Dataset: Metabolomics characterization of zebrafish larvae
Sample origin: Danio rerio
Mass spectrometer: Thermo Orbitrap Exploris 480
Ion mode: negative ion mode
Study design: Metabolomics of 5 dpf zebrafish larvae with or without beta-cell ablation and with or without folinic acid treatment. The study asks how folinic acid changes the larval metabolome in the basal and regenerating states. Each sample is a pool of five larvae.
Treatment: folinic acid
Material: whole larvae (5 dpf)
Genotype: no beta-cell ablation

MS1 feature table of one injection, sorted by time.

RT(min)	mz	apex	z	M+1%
7.16	793.155	1.6e5	-	-
7.16	330.167	1.5e5	-	-
7.16	181.075	1.3e5	-	-
7.16	206.010	7.7e4	-	-
7.17	156.030	5.2e5	-	-
7.17	151.043	5.0e5	-	-
7.17	88.040	3.3e5	-	-
7.17	87.009	2.3e5	-	-
7.17	105.038	1.8e5	-	-
7.17	499.051	1.6e5	-	-
7.18	299.056	5.8e5	-	-
7.18	175.038	3.4e5	-	-
7.18	794.157	3.2e5	-	-
7.18	181.058	2.8e5	-	-
7.18	231.062	2.8e5	-	-
7.18	115.004	2.6e5	-	-
7.18	349.089	1.7e5	-	-
7.18	257.078	1.6e5	-	-
7.18	203.040	1.2e5	-	-
7.18	562.215	1.1e5	-	-
7.18	205.035	1.1e5	-	-
7.18	217.035	9.5e4	-	-
7.19	261.073	4.9e5	-	-
7.19	273.966	1.4e5	-	-
7.19	154.018	1.3e5	-	-
7.19	376.120	9.1e4	-	-
7.19	150.040	8.9e4	-	-
7.20	121.082	3.7e5	-	-
7.20	473.225	2.7e5	-	-
7.20	243.062	1.8e5	-	-
7.20	138.971	1.6e5	-	-
7.20	350.095	1.4e5	-	-
7.20	302.099	1.1e5	-	-
7.20	304.061	8.6e4	-	-
7.22	121.030	3.8e5	-	-
7.22	317.086	3.4e5	-	-
7.22	240.037	1.4e5	-	-
7.22	528.231	1.4e5	-	-
7.22	158.021	9.2e4	-	-
7.22	218.074	6.8e4	-	-
7.23	89.036	5.8e5	-	-
7.23	392.673	5.4e5	2	35
7.23	399.680	3.9e5	2	34
7.23	345.080	3.9e5	-	-
7.23	351.102	3.0e5	-	-
7.23	227.091	2.7e5	-	-
7.23	362.115	2.3e5	-	-
7.23	456.210	2.1e5	-	-
7.23	471.210	1.9e5	-	-
7.23	173.093	1.7e5	-	-
7.23	379.111	1.7e5	-	-
7.23	299.103	1.6e5	-	-
7.23	260.969	1.6e5	-	-
7.23	786.352	1.5e5	-	-
7.23	264.036	1.3e5	-	-
7.23	429.087	1.2e5	-	-
7.23	115.015	1.1e5	-	-
7.23	404.081	1.1e5	-	-
7.23	177.040	1.0e5	-	-
7.23	164.072	8.8e4	-	-
7.23	72.009	8.2e4	-	-
7.23	553.263	7.6e4	-	-
7.24	147.030	5.3e5	-	-
7.24	308.099	4.9e5	-	-
7.24	492.713	4.8e5	2	39
7.24	701.154	4.4e5	-	-
7.24	129.019	4.3e5	-	-
7.24	448.590	4.1e5	-	-
7.24	283.022	3.5e5	-	-
7.24	255.014	3.5e5	-	-
7.24	316.034	3.3e5	-	-
7.24	388.173	3.3e5	-	-
7.24	309.110	2.8e5	-	-
7.24	359.156	2.5e5	-	-
7.24	677.330	2.4e5	-	-
7.24	285.073	2.1e5	-	-
7.24	349.070	2.1e5	-	-
7.24	345.050	2.1e5	-	-
7.24	459.209	1.9e5	-	-
7.24	585.252	1.8e5	-	-
7.24	219.015	1.7e5	-	-
7.24	301.119	1.7e5	-	-
7.24	103.004	1.6e5	-	-
7.24	554.246	1.6e5	-	-
7.24	271.108	1.5e5	-	-
7.24	873.060	1.5e5	3	150
7.24	419.702	1.4e5	-	-
7.24	297.016	1.4e5	-	-
7.24	316.151	1.3e5	-	-
7.24	857.718	1.3e5	3	94
7.24	700.151	1.2e5	-	-
7.24	278.052	1.2e5	-	-
7.24	163.025	1.1e5	-	-
7.24	676.328	1.0e5	-	-
7.24	544.263	9.6e4	-	-
7.24	277.086	9.0e4	-	-
7.24	249.059	8.6e4	-	-
7.24	245.088	8.6e4	-	-
7.24	357.109	7.9e4	-	-
7.24	121.016	7.8e4	-	-
7.24	500.729	6.8e4	-	-
7.24	290.088	6.7e4	-	-
7.24	460.207	5.5e4	-	-
7.25	485.705	5.3e5	2	65
7.25	165.040	4.6e5	-	-
7.25	360.070	4.4e5	-	-
7.25	457.194	4.2e5	2	52
7.25	218.034	3.5e5	-	-
7.25	476.091	2.3e5	-	-
7.25	549.230	2.3e5	2	63
7.25	272.161	2.1e5	-	-
7.25	136.024	2.1e5	-	-
7.25	120.070	2.0e5	-	-
7.25	448.089	1.6e5	-	-
7.25	312.558	1.6e5	-	-
7.25	464.202	1.4e5	2	42
7.25	455.167	1.3e5	2	57
7.25	374.157	1.3e5	-	-
7.25	298.024	1.2e5	-	-
7.25	548.227	8.4e4	-	-
7.25	203.020	7.2e4	-	-
7.25	158.939	6.3e4	-	-
7.26	625.119	3.9e5	-	-
7.26	394.039	3.8e5	-	-
7.26	376.064	3.7e5	-	-
7.26	382.038	2.6e5	-	-
7.26	360.178	2.6e5	-	-
7.26	331.947	2.6e5	-	-
7.26	381.108	2.5e5	-	-
7.26	519.064	2.4e5	-	-
7.26	356.183	1.7e5	-	-
7.26	534.083	1.6e5	-	-
7.26	334.120	1.5e5	-	-
7.26	325.055	1.2e5	-	-
7.26	392.052	1.2e5	-	-
7.26	391.122	1.1e5	-	-
7.26	392.126	1.1e5	-	-
7.26	515.639	1.1e5	-	-
7.26	333.943	1.0e5	-	-
7.26	176.949	9.4e4	-	-
7.26	515.137	9.2e4	-	-
7.26	624.116	8.8e4	-	-
7.27	393.129	5.4e5	-	-
7.27	413.043	5.2e5	-	-
7.27	363.020	4.7e5	-	-
7.27	249.978	3.7e5	-	-
7.27	174.005	3.4e5	-	-
7.27	347.025	3.3e5	-	-
7.27	271.926	3.2e5	-	-
7.27	404.976	3.2e5	-	-
7.27	310.036	3.1e5	-	-
7.27	412.078	3.0e5	-	-
7.27	451.220	2.9e5	-	-
7.27	412.112	2.6e5	-	-
7.27	263.071	2.3e5	-	-
7.27	567.141	2.2e5	-	-
7.27	844.384	2.2e5	-	-
7.27	182.013	2.2e5	-	-
7.27	342.000	2.1e5	-	-
7.27	98.972	2.0e5	-	-
7.27	380.023	2.0e5	-	-
7.27	156.997	1.9e5	-	-
7.27	233.963	1.8e5	-	-
7.27	254.004	1.7e5	-	-
7.27	168.991	1.7e5	-	-
7.27	360.141	1.6e5	-	-
7.27	231.968	1.6e5	-	-
7.27	411.577	1.3e5	-	-
7.27	389.168	1.2e5	-	-
7.27	332.146	1.0e5	-	-
7.27	243.099	9.9e4	-	-
7.27	178.945	9.8e4	-	-
7.27	119.017	9.2e4	-	-
7.27	111.020	8.9e4	-	-
7.27	420.568	8.9e4	-	-
7.27	338.048	6.2e4	-	-
7.28	613.140	5.2e5	1	20
7.28	154.975	4.2e5	-	-
7.28	259.076	4.0e5	-	-
7.28	507.061	3.8e5	-	-
7.28	377.166	3.1e5	-	-
7.28	134.048	2.8e5	-	-
7.28	373.173	2.7e5	-	-
7.28	327.984	2.6e5	-	-
7.28	295.094	2.1e5	-	-
7.28	244.130	1.9e5	-	-
7.28	530.247	1.1e5	-	-
7.28	687.284	1.1e5	-	-
7.28	311.988	7.4e4	-	-
7.30	333.049	5.6e5	-	-
7.30	302.148	5.6e5	-	-
7.30	479.085	5.3e5	-	-
7.30	491.105	4.9e5	-	-
7.30	297.086	4.8e5	-	-
7.30	140.987	3.6e5	-	-
7.30	343.138	3.3e5	-	-
7.30	358.084	2.7e5	-	-
7.30	323.029	2.5e5	-	-
7.30	325.068	2.4e5	-	-
7.30	440.080	2.1e5	-	-
